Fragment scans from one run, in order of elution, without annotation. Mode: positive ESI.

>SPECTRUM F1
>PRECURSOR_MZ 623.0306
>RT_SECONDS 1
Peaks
125.994(13%) 186.970(8%) 247.943(12%)
289.944(12%) 290.925(10%) 331.952(16%)
351.953(16%) 353.956(10%) 371.968(11%)
393.969(14%) 395.973(9%) 413.980(13%)
415.975(15%) 455.983(21%) 475.998(12%)
477.987(36%) 478.980(12%) 539.917(8%)
540.008(77%) 541.011(20%) 558.018(35%)
623.032(100%)
//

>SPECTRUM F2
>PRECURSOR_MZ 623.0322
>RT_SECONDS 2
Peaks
82.030(9%) 230.075(8%) 248.942(8%)
270.005(10%) 289.943(13%) 311.956(9%)
314.997(8%) 331.957(32%) 332.997(11%)
393.968(23%) 413.971(11%) 415.966(22%)
455.991(10%) 457.978(11%) 463.863(8%)
475.996(23%) 477.986(44%) 478.980(9%)
540.006(100%) 541.008(13%) 558.015(18%)
623.033(75%)
//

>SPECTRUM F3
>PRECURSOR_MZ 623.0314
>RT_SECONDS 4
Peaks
115.040(11%) 131.008(11%) 227.999(12%)
269.937(15%) 287.942(14%) 331.952(13%)
351.958(17%) 352.959(11%) 354.938(13%)
373.962(13%) 393.973(25%) 413.974(25%)
433.893(11%) 455.981(19%) 457.976(22%)
475.992(50%) 477.989(37%) 540.008(96%)
541.010(16%) 558.018(55%) 560.012(14%)
623.032(100%)
//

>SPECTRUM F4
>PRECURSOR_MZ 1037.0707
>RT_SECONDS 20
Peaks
47.987(5%) 96.115(5%) 112.056(5%)
112.894(5%) 113.051(5%) 115.039(10%)
116.071(100%) 117.071(21%) 118.084(5%)
150.008(6%) 171.055(5%) 190.012(19%)
225.966(5%) 349.119(5%) 820.419(4%)
922.005(91%) 923.015(11%) 943.994(29%)
944.976(9%)
//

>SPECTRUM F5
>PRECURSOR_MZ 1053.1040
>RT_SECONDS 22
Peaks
64.010(5%) 117.850(4%) 119.039(5%)
130.159(8%) 136.061(79%) 137.064(6%)
137.112(5%) 172.791(6%) 174.043(5%)
190.012(6%) 204.099(5%) 922.006(100%)
923.010(25%) 924.009(7%)
//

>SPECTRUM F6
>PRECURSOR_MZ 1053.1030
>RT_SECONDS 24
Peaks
86.096(3%) 132.100(6%) 136.061(14%)
190.010(2%) 220.042(2%) 737.994(2%)
752.636(3%) 913.463(2%) 922.007(100%)
923.011(25%) 923.185(3%) 924.021(3%)
927.200(3%)
//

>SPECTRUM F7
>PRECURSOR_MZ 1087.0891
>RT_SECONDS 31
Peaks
120.081(9%) 166.086(25%) 167.090(8%)
922.011(100%) 922.129(6%) 922.960(5%)
923.006(14%) 924.019(8%) 943.997(5%)
//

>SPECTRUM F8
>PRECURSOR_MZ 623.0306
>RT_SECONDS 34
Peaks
65.947(12%) 247.935(19%) 289.938(11%)
290.951(12%) 331.953(23%) 351.959(12%)
353.026(13%) 393.968(13%) 413.973(29%)
414.954(17%) 415.973(13%) 455.990(18%)
457.977(11%) 475.994(32%) 477.985(46%)
481.971(12%) 540.006(94%) 541.005(16%)
558.015(27%) 559.022(11%) 602.024(11%)
623.034(100%)
//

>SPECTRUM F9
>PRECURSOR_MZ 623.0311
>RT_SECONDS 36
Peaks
191.962(9%) 205.174(10%) 205.960(10%)
212.914(14%) 245.934(11%) 274.931(14%)
288.930(9%) 309.895(10%) 331.948(13%)
333.956(9%) 353.015(12%) 353.958(13%)
393.973(11%) 395.970(10%) 413.973(16%)
415.972(20%) 455.993(11%) 475.995(15%)
477.991(59%) 540.008(52%) 558.015(35%)
623.033(100%)
//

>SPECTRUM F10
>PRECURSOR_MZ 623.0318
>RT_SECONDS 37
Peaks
192.803(11%) 287.946(11%) 290.926(12%)
307.004(11%) 331.954(26%) 371.959(16%)
393.974(16%) 412.976(13%) 415.976(17%)
422.156(11%) 455.986(15%) 457.972(11%)
475.993(22%) 477.988(38%) 478.968(14%)
540.001(100%) 541.004(18%) 558.015(30%)
559.062(11%) 590.837(11%) 602.033(26%)
623.029(83%)
//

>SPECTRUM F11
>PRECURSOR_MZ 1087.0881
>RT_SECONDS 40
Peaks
103.061(2%) 120.080(4%) 166.087(22%)
922.007(100%) 923.014(19%) 924.019(2%)
//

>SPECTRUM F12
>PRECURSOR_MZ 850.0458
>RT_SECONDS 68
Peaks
157.010(11%) 215.068(6%) 238.101(12%)
306.987(12%) 444.768(11%) 545.635(6%)
592.070(11%) 616.916(6%) 618.012(8%)
676.790(6%) 692.901(8%) 703.136(8%)
807.997(100%) 808.058(34%) 809.004(17%)
810.008(6%) 813.151(6%) 850.042(5%)
//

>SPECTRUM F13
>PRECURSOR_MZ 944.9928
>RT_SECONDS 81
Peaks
112.901(45%) 318.042(32%) 409.755(37%)
517.855(26%) 535.831(36%) 598.608(38%)
600.999(24%) 626.015(31%) 680.711(31%)
700.246(31%) 724.963(27%) 747.878(36%)
770.730(24%) 784.733(32%) 790.786(32%)
795.119(24%) 796.184(34%) 817.897(25%)
818.648(24%) 819.285(33%) 941.883(31%)
944.998(100%)
//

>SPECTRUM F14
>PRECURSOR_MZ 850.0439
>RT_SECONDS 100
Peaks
137.023(10%) 191.079(9%) 386.721(11%)
448.751(8%) 489.805(6%) 500.826(11%)
519.743(6%) 519.802(9%) 584.861(9%)
632.677(12%) 658.750(8%) 664.789(6%)
707.614(8%) 753.684(10%) 757.760(6%)
771.657(8%) 807.645(7%) 808.003(100%)
809.000(26%) 809.063(7%) 809.991(16%)
825.864(7%)
//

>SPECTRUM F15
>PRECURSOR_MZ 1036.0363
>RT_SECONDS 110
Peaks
100.877(6%) 115.037(35%) 117.070(7%)
135.011(5%) 353.269(7%) 413.271(4%)
414.262(5%) 527.006(5%) 557.780(5%)
560.120(6%) 561.773(6%) 573.837(4%)
662.772(8%) 691.327(6%) 802.760(4%)
859.528(7%) 938.823(4%) 943.986(100%)
944.997(24%) 945.986(7%) 950.927(5%)
968.478(4%)
//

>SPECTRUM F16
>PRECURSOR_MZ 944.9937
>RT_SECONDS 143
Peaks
249.052(40%) 453.065(63%) 606.019(38%)
611.114(49%) 638.958(33%) 650.902(49%)
687.173(32%) 697.824(32%) 715.217(91%)
716.020(65%) 737.714(37%) 738.805(65%)
806.313(44%) 810.688(49%) 810.897(41%)
813.769(38%) 816.119(38%) 844.731(44%)
853.344(36%) 910.816(48%) 936.437(47%)
944.991(100%)
//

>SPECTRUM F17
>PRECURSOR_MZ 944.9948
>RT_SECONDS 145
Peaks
130.084(57%) 250.057(45%) 323.174(50%)
385.409(35%) 449.101(60%) 522.398(31%)
558.949(34%) 612.805(41%) 613.007(31%)
626.308(57%) 639.772(28%) 666.415(37%)
670.393(43%) 692.927(50%) 698.270(38%)
741.856(40%) 744.630(33%) 750.762(33%)
782.696(29%) 786.828(21%) 944.989(100%)
//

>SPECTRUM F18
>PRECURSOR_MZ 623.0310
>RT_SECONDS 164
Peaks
142.003(15%) 149.029(13%) 168.005(12%)
185.951(14%) 209.030(13%) 247.946(15%)
267.111(13%) 287.951(13%) 331.956(20%)
373.955(19%) 393.972(46%) 413.973(23%)
415.969(14%) 455.987(20%) 477.989(69%)
478.993(19%) 540.006(100%) 541.002(20%)
558.018(41%) 618.289(15%) 621.033(15%)
623.031(73%)
//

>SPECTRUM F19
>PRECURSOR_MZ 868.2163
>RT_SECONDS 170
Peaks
81.034(26%) 84.041(12%) 112.047(13%)
117.068(14%) 207.079(23%) 225.089(100%)
287.101(18%) 305.050(40%) 305.088(12%)
495.094(12%) 509.242(15%) 524.744(15%)
529.131(14%) 529.235(14%) 625.567(15%)
627.099(16%) 628.108(21%) 641.945(17%)
649.093(18%) 715.765(14%) 729.113(26%)
861.154(12%)
//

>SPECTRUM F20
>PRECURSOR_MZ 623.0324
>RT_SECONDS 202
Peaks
177.137(18%) 212.909(18%) 233.015(16%)
245.936(17%) 248.983(18%) 261.093(17%)
309.958(18%) 331.880(16%) 373.955(19%)
393.966(33%) 413.976(19%) 415.966(25%)
455.986(33%) 466.182(16%) 466.508(18%)
475.992(19%) 477.990(77%) 540.007(68%)
541.003(28%) 548.066(20%) 558.014(32%)
623.027(100%)
//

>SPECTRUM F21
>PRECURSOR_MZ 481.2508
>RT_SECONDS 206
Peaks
110.070(7%) 132.105(9%) 136.080(7%)
139.036(11%) 154.083(10%) 155.980(7%)
177.097(7%) 195.148(8%) 227.114(7%)
228.065(7%) 235.107(8%) 240.761(7%)
247.020(8%) 251.810(9%) 252.119(100%)
253.124(12%) 268.135(7%) 274.096(10%)
293.138(7%) 298.245(7%) 357.210(7%)
397.086(7%)
//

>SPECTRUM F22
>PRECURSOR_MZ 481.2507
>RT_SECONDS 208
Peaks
112.988(4%) 130.045(3%) 134.010(3%)
139.036(26%) 190.124(5%) 199.075(4%)
234.106(6%) 238.153(3%) 239.074(4%)
251.993(3%) 252.060(4%) 252.121(100%)
253.122(12%) 254.127(4%) 255.067(3%)
255.153(4%) 267.066(4%) 275.097(4%)
278.112(4%) 357.732(4%) 363.239(3%)
388.212(4%)
//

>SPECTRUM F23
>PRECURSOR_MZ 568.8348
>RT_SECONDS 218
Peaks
82.933(9%) 127.050(11%) 129.100(15%)
133.060(15%) 147.084(10%) 151.186(9%)
200.178(11%) 203.134(12%) 213.087(22%)
229.132(10%) 230.113(100%) 231.113(15%)
308.092(15%) 328.221(14%) 338.127(29%)
353.199(12%) 369.066(10%) 398.061(9%)
409.199(9%) 426.242(11%) 468.243(18%)
566.801(11%)
//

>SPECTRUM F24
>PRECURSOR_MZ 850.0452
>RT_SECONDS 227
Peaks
207.054(9%) 271.093(8%) 272.161(9%)
274.096(10%) 280.131(13%) 286.105(10%)
308.095(11%) 346.157(10%) 361.045(9%)
387.750(11%) 467.174(9%) 480.030(10%)
504.185(10%) 511.932(8%) 556.362(8%)
586.515(10%) 612.416(10%) 683.394(9%)
686.547(8%) 747.409(9%) 807.997(100%)
809.003(25%)
//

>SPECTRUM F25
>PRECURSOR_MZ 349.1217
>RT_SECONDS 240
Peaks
108.048(11%) 111.014(15%) 130.079(12%)
131.001(19%) 149.019(13%) 180.078(21%)
181.087(18%) 182.097(84%) 183.095(21%)
193.146(10%) 202.114(11%) 214.068(37%)
215.068(20%) 226.091(11%) 227.093(100%)
228.103(19%) 229.096(11%) 231.150(11%)
234.130(11%) 260.073(13%) 261.078(17%)
262.086(12%)
//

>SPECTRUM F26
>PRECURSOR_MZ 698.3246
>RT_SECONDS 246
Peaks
89.985(14%) 107.965(14%) 170.094(12%)
184.112(16%) 185.093(14%) 217.080(32%)
229.154(100%) 239.096(13%) 288.118(24%)
343.200(14%) 353.175(14%) 391.084(12%)
440.256(18%) 442.256(15%) 510.292(14%)
528.261(13%) 538.217(14%) 572.937(15%)
624.269(16%) 630.823(13%) 677.048(13%)
690.357(16%)
//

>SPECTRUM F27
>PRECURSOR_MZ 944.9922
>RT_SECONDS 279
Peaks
115.038(23%) 169.066(29%) 240.170(27%)
241.150(20%) 290.866(25%) 298.190(28%)
319.177(25%) 346.120(22%) 347.134(23%)
375.140(33%) 442.841(27%) 458.884(26%)
473.437(22%) 493.128(25%) 524.466(24%)
611.329(25%) 658.734(27%) 771.115(23%)
833.650(21%) 868.455(20%) 922.521(22%)
944.987(100%)
//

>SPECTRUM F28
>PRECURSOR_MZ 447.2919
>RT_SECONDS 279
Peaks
131.065(16%) 136.068(11%) 177.034(8%)
188.953(16%) 200.134(9%) 202.110(15%)
206.966(9%) 224.114(10%) 230.090(10%)
241.005(9%) 260.082(13%) 273.172(11%)
282.131(13%) 284.973(11%) 285.117(13%)
298.898(14%) 319.131(9%) 322.103(15%)
335.169(16%) 345.163(12%) 426.254(10%)
447.293(100%)
//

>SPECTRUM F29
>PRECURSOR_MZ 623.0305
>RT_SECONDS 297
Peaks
103.010(24%) 168.011(16%) 226.926(17%)
249.290(16%) 333.957(26%) 335.122(17%)
351.961(24%) 354.924(17%) 393.962(22%)
411.975(18%) 415.970(19%) 416.968(18%)
455.986(19%) 475.991(25%) 477.985(39%)
540.006(100%) 541.008(18%) 558.018(53%)
559.036(26%) 579.154(16%) 621.392(22%)
623.027(81%)
//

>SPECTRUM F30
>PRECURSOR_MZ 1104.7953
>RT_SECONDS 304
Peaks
373.148(7%) 482.941(11%) 484.951(10%)
485.945(9%) 540.904(8%) 541.917(12%)
542.914(25%) 544.904(14%) 560.903(27%)
561.903(22%) 562.895(100%) 563.895(24%)
564.889(75%) 565.896(21%) 565.949(10%)
566.888(7%) 567.905(7%) 570.266(8%)
580.903(15%) 582.910(8%) 603.933(15%)
605.573(7%)
//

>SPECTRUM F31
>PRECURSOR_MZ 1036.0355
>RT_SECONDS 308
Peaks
114.110(16%) 115.039(13%) 115.063(16%)
116.036(11%) 116.072(13%) 344.056(11%)
365.109(10%) 368.994(10%) 414.286(16%)
434.883(11%) 488.275(12%) 576.950(12%)
583.909(10%) 585.875(10%) 658.469(13%)
675.901(10%) 723.261(10%) 880.912(11%)
943.853(14%) 943.990(100%) 944.116(9%)
944.993(45%)
//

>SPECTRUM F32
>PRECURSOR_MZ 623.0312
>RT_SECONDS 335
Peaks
86.039(13%) 104.052(13%) 201.997(13%)
226.935(12%) 288.940(13%) 309.951(13%)
333.014(15%) 349.977(13%) 351.962(17%)
353.953(12%) 354.932(20%) 368.455(12%)
393.966(18%) 415.974(16%) 416.972(13%)
440.151(12%) 477.994(48%) 494.011(15%)
540.005(100%) 558.020(54%) 621.416(98%)
623.031(72%)
//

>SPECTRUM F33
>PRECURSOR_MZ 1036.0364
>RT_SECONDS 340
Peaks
115.035(21%) 240.074(9%) 250.059(12%)
275.143(10%) 547.010(9%) 599.911(7%)
617.142(8%) 686.109(8%) 717.967(8%)
734.547(9%) 739.355(11%) 814.840(10%)
825.948(14%) 868.097(10%) 870.887(13%)
917.299(9%) 941.619(8%) 942.870(9%)
943.985(100%) 944.110(10%) 944.991(8%)
945.997(10%)
//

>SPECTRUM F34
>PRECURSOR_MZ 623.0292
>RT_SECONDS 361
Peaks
123.994(16%) 179.183(17%) 245.934(21%)
246.927(17%) 287.946(27%) 331.957(20%)
333.954(26%) 352.934(18%) 353.955(24%)
373.970(24%) 413.969(26%) 415.975(24%)
455.988(39%) 475.992(37%) 477.995(28%)
478.989(26%) 540.005(100%) 541.007(28%)
558.024(24%) 559.025(45%) 602.026(17%)
623.034(82%)
//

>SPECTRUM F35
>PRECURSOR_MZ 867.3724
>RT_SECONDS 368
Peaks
245.981(4%) 253.103(6%) 277.020(5%)
394.200(4%) 433.020(4%) 437.196(7%)
438.212(5%) 442.850(6%) 452.773(5%)
453.078(6%) 453.167(100%) 454.169(27%)
454.210(5%) 455.168(12%) 455.262(4%)
519.091(4%) 574.213(5%) 598.929(6%)
604.542(6%) 605.548(4%) 621.016(4%)
801.010(4%)
//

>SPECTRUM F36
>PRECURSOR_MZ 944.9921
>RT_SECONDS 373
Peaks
149.014(92%) 164.928(92%) 164.986(83%)
167.149(100%) 175.869(77%) 214.954(70%)
243.940(86%) 262.946(79%) 265.182(77%)
342.793(70%) 347.249(79%) 368.089(82%)
384.777(76%) 460.299(97%) 467.419(70%)
516.887(75%) 530.250(70%) 567.128(97%)
690.527(85%) 799.384(83%) 804.924(73%)
927.606(83%)
//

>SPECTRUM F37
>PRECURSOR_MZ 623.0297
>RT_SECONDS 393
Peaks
269.142(19%) 274.936(20%) 289.938(39%)
290.026(19%) 331.953(23%) 353.951(19%)
363.360(22%) 365.835(18%) 367.145(20%)
393.965(23%) 394.990(20%) 455.999(31%)
469.312(19%) 475.991(64%) 477.988(60%)
493.998(19%) 540.002(79%) 541.023(26%)
558.013(65%) 559.001(18%) 602.012(19%)
623.031(100%)
//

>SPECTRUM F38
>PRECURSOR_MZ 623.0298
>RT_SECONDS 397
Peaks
60.051(17%) 105.985(21%) 125.992(21%)
229.951(16%) 282.274(28%) 309.958(21%)
331.950(20%) 333.966(21%) 339.340(17%)
373.962(19%) 411.269(18%) 413.975(31%)
441.238(29%) 456.057(18%) 457.989(33%)
475.995(24%) 477.994(25%) 540.008(58%)
541.007(18%) 558.006(32%) 621.300(34%)
623.033(100%)
//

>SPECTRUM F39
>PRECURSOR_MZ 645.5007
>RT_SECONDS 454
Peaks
89.060(10%) 104.109(8%) 159.915(7%)
170.198(6%) 184.075(5%) 230.093(7%)
245.105(8%) 283.264(7%) 323.254(18%)
345.238(100%) 346.241(30%) 347.220(6%)
347.240(9%) 349.137(6%) 352.313(6%)
391.289(7%) 437.199(7%) 481.272(8%)
555.271(6%) 581.246(6%) 631.147(6%)
643.409(6%)
//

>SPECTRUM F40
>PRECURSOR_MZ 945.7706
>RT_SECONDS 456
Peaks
86.100(9%) 218.789(10%) 309.129(11%)
323.099(8%) 323.256(9%) 338.270(9%)
341.200(13%) 344.211(9%) 345.236(100%)
346.239(20%) 347.238(10%) 347.279(12%)
353.676(11%) 533.078(9%) 577.079(8%)
644.006(10%) 664.338(11%) 678.436(8%)
687.360(8%) 762.506(8%) 943.995(22%)
944.147(9%)
//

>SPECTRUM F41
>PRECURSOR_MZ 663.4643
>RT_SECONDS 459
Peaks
59.909(12%) 86.094(12%) 104.105(14%)
184.069(26%) 252.158(12%) 253.156(15%)
257.795(15%) 264.299(14%) 296.113(14%)
323.153(15%) 324.297(18%) 337.287(12%)
341.304(16%) 363.091(14%) 363.182(13%)
365.136(23%) 391.324(14%) 401.161(13%)
496.254(13%) 546.648(14%) 659.275(13%)
663.460(100%)
//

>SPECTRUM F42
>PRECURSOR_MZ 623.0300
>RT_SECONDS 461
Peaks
112.077(19%) 138.065(18%) 143.087(18%)
154.030(19%) 186.076(20%) 247.934(19%)
321.238(32%) 323.255(46%) 333.950(18%)
336.958(18%) 337.177(19%) 351.957(20%)
393.975(21%) 412.858(21%) 415.249(20%)
455.991(36%) 477.990(25%) 531.913(18%)
540.009(74%) 540.061(28%) 609.964(19%)
623.026(100%)
//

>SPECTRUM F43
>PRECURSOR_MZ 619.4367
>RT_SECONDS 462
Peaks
131.008(25%) 147.113(19%) 149.011(21%)
186.105(21%) 186.966(21%) 269.941(20%)
291.968(21%) 319.225(27%) 321.241(31%)
322.242(27%) 323.256(42%) 339.140(21%)
371.177(22%) 398.188(28%) 401.718(20%)
455.995(42%) 475.987(29%) 477.984(39%)
540.008(100%) 558.015(23%) 591.281(26%)
619.438(83%)
//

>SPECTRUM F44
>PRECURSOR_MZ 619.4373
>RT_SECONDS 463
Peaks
123.990(18%) 133.085(18%) 190.094(18%)
289.941(19%) 316.155(19%) 321.240(62%)
336.958(24%) 351.954(31%) 352.936(22%)
354.967(17%) 389.274(35%) 391.996(32%)
393.971(31%) 415.982(22%) 454.224(18%)
455.982(31%) 476.999(17%) 540.006(100%)
558.017(35%) 569.284(20%) 591.987(18%)
619.438(83%)
//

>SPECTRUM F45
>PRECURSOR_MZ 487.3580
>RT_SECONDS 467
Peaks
104.042(11%) 104.117(7%) 115.074(9%)
152.119(10%) 159.056(10%) 178.141(8%)
184.075(26%) 246.015(8%) 290.225(9%)
312.254(9%) 315.197(7%) 321.336(7%)
332.278(11%) 338.313(10%) 371.250(8%)
373.287(12%) 393.300(9%) 428.268(8%)
446.261(8%) 485.192(11%) 485.249(10%)
487.364(100%)
//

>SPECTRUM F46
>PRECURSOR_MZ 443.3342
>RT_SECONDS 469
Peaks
102.094(15%) 108.077(11%) 123.121(9%)
125.000(8%) 139.076(10%) 142.121(10%)
145.989(9%) 163.022(9%) 178.091(10%)
196.977(10%) 221.195(13%) 224.998(10%)
255.118(9%) 283.269(13%) 284.264(9%)
314.781(8%) 340.320(8%) 341.326(8%)
364.308(9%) 431.387(8%) 440.405(10%)
443.335(100%)
//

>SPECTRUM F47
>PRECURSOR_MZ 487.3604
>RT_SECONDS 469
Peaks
84.081(16%) 142.076(11%) 184.066(9%)
184.085(11%) 193.008(11%) 217.102(11%)
242.278(8%) 268.262(11%) 271.053(7%)
285.174(8%) 313.049(7%) 338.379(11%)
340.316(9%) 343.220(9%) 369.359(9%)
370.136(10%) 372.174(8%) 423.349(8%)
439.184(7%) 472.396(9%) 485.340(11%)
487.360(100%)
//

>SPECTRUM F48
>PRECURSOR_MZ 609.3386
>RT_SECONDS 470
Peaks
95.083(6%) 167.033(7%) 176.910(7%)
181.080(6%) 184.077(5%) 237.050(5%)
242.281(5%) 253.251(5%) 263.249(5%)
273.172(5%) 322.235(5%) 364.300(7%)
374.967(5%) 445.271(5%) 450.386(5%)
467.374(11%) 469.392(12%) 486.261(6%)
492.325(5%) 513.115(5%) 606.875(6%)
609.338(100%)
//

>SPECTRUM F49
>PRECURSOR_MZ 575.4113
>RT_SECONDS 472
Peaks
85.098(12%) 123.046(12%) 207.103(17%)
216.133(14%) 227.084(11%) 239.126(13%)
253.147(10%) 265.165(13%) 283.254(14%)
293.165(12%) 313.274(15%) 321.240(10%)
341.840(14%) 343.139(10%) 345.252(11%)
379.871(10%) 381.244(13%) 385.342(11%)
386.377(13%) 393.387(12%) 515.225(12%)
575.412(100%)
//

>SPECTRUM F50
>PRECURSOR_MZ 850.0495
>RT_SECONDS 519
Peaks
136.075(13%) 183.126(17%) 184.073(64%)
185.076(13%) 243.282(13%) 275.968(12%)
278.940(15%) 283.027(15%) 299.262(13%)
309.164(17%) 337.267(12%) 394.275(14%)
407.299(12%) 502.325(13%) 586.520(13%)
591.571(13%) 756.381(13%) 793.656(14%)
807.994(100%) 808.198(14%) 808.999(20%)
810.019(15%)
//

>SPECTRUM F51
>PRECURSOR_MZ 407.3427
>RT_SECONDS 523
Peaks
83.091(12%) 93.075(18%) 110.070(13%)
123.046(12%) 124.998(15%) 135.025(13%)
144.090(12%) 149.019(11%) 150.998(11%)
152.104(11%) 172.992(11%) 180.179(13%)
183.091(17%) 184.073(45%) 185.070(14%)
186.073(13%) 195.087(11%) 235.205(12%)
251.158(11%) 265.269(11%) 386.764(11%)
407.342(100%)
//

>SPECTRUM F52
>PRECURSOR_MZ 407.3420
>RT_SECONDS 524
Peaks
125.001(14%) 164.107(9%) 169.077(11%)
173.128(8%) 177.111(7%) 182.081(7%)
184.072(20%) 188.159(8%) 196.096(19%)
228.149(10%) 245.140(9%) 264.278(16%)
283.003(8%) 293.114(9%) 311.286(10%)
329.321(11%) 346.901(9%) 368.337(7%)
391.308(8%) 405.174(11%) 405.304(10%)
407.341(100%)
//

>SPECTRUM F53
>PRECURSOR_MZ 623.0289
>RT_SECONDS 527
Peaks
98.058(17%) 127.993(17%) 136.089(20%)
186.962(17%) 252.258(18%) 256.109(17%)
282.277(25%) 284.269(24%) 353.952(29%)
378.420(18%) 393.679(23%) 393.969(19%)
401.200(17%) 413.984(26%) 455.982(18%)
475.992(38%) 477.978(26%) 513.796(18%)
540.003(100%) 604.604(19%) 621.437(17%)
623.026(86%)
//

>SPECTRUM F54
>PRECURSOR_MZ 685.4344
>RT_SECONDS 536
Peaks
124.999(8%) 133.103(10%) 150.103(11%)
174.134(9%) 184.074(72%) 185.074(9%)
188.148(10%) 275.269(9%) 298.966(11%)
306.217(9%) 355.743(8%) 366.318(8%)
409.220(8%) 451.247(11%) 453.158(8%)
533.349(9%) 589.108(10%) 609.393(9%)
627.403(8%) 645.703(11%) 668.428(8%)
685.434(100%)
//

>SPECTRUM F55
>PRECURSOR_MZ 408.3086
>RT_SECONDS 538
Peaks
94.019(34%) 108.039(39%) 122.058(34%)
123.044(49%) 137.088(49%) 144.076(42%)
150.086(39%) 151.062(31%) 164.105(41%)
176.109(35%) 178.120(33%) 182.080(100%)
184.073(73%) 192.140(47%) 195.094(43%)
207.051(39%) 227.186(35%) 250.180(59%)
266.178(39%) 286.058(38%) 317.677(43%)
355.222(31%)
//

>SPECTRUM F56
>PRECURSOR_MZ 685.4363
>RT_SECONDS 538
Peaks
104.966(10%) 105.885(10%) 116.915(10%)
117.089(12%) 151.147(10%) 184.071(60%)
185.082(16%) 273.149(12%) 319.170(10%)
321.158(11%) 337.188(10%) 365.303(10%)
369.349(10%) 410.137(11%) 444.072(11%)
492.484(12%) 543.344(10%) 550.540(11%)
553.336(13%) 609.398(12%) 683.426(12%)
685.438(100%)
//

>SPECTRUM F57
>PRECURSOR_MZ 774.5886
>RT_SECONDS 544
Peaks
125.004(7%) 137.053(7%) 137.867(8%)
156.990(7%) 184.074(100%) 185.080(11%)
193.005(6%) 195.002(17%) 247.017(8%)
264.267(9%) 265.255(7%) 301.146(7%)
341.298(6%) 574.890(6%) 577.576(8%)
600.560(6%) 618.522(6%) 626.333(6%)
631.564(15%) 632.555(6%) 736.063(6%)
774.577(17%)
//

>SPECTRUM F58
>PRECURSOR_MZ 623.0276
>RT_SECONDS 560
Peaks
97.099(40%) 131.031(28%) 181.955(29%)
184.071(32%) 196.055(30%) 253.181(28%)
264.266(100%) 269.181(30%) 299.217(28%)
331.967(29%) 337.196(29%) 357.139(32%)
393.972(37%) 413.990(34%) 415.983(30%)
456.001(54%) 540.007(90%) 558.028(72%)
603.437(29%) 619.355(46%) 620.501(35%)
623.032(73%)
//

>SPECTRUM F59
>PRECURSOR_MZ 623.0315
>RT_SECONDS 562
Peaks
117.090(24%) 170.001(22%) 184.071(50%)
250.912(21%) 264.270(51%) 265.275(43%)
269.938(25%) 282.274(63%) 311.949(23%)
342.244(22%) 351.958(29%) 393.968(29%)
413.984(22%) 415.973(35%) 475.995(28%)
477.991(28%) 478.993(32%) 540.001(100%)
558.015(45%) 559.012(28%) 560.013(32%)
623.028(76%)
//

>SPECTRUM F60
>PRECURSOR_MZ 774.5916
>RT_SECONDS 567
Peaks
155.105(8%) 160.081(8%) 169.162(7%)
184.072(100%) 185.075(7%) 195.002(14%)
239.176(8%) 242.282(7%) 264.273(8%)
295.221(8%) 318.254(8%) 343.776(8%)
413.259(8%) 434.336(8%) 453.263(8%)
547.354(7%) 562.569(8%) 629.542(7%)
637.526(9%) 693.988(21%) 694.152(8%)
772.463(8%)
//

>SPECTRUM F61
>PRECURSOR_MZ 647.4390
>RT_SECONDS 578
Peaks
117.090(31%) 135.117(17%) 137.104(20%)
175.132(17%) 223.094(20%) 233.171(17%)
239.154(16%) 241.960(16%) 244.169(20%)
264.265(55%) 265.269(28%) 285.144(23%)
302.206(17%) 429.325(18%) 483.376(17%)
643.515(16%) 644.414(29%) 644.536(22%)
644.585(24%) 645.431(27%) 645.593(25%)
647.431(100%)
//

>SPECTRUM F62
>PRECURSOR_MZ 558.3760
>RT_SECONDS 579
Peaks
67.956(38%) 70.069(36%) 109.104(36%)
151.074(36%) 171.078(40%) 181.085(37%)
198.036(39%) 212.235(36%) 226.148(36%)
236.132(53%) 254.135(91%) 264.263(35%)
293.683(42%) 334.128(53%) 336.140(46%)
387.231(35%) 388.251(76%) 446.247(57%)
448.269(48%) 474.774(38%) 500.368(100%)
558.368(95%)
//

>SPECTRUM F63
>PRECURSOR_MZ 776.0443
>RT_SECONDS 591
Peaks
104.111(21%) 117.090(97%) 118.094(22%)
131.032(28%) 136.115(21%) 175.130(48%)
184.071(100%) 186.121(49%) 233.174(46%)
233.218(25%) 291.229(29%) 371.239(21%)
407.295(35%) 435.331(25%) 631.572(45%)
632.561(28%) 693.989(43%) 736.045(30%)
756.547(25%) 772.581(28%) 773.531(30%)
773.598(31%)
//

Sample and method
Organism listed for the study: Homo sapiens
Mass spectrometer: maXis
Preparation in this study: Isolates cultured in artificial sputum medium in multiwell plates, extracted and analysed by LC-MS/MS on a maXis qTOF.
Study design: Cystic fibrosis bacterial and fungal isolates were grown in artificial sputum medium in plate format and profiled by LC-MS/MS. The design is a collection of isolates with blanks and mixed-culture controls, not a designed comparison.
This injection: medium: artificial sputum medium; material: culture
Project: CF Strains ASM Media
Tags: Cystic Fibrosis, isolates, pathogen
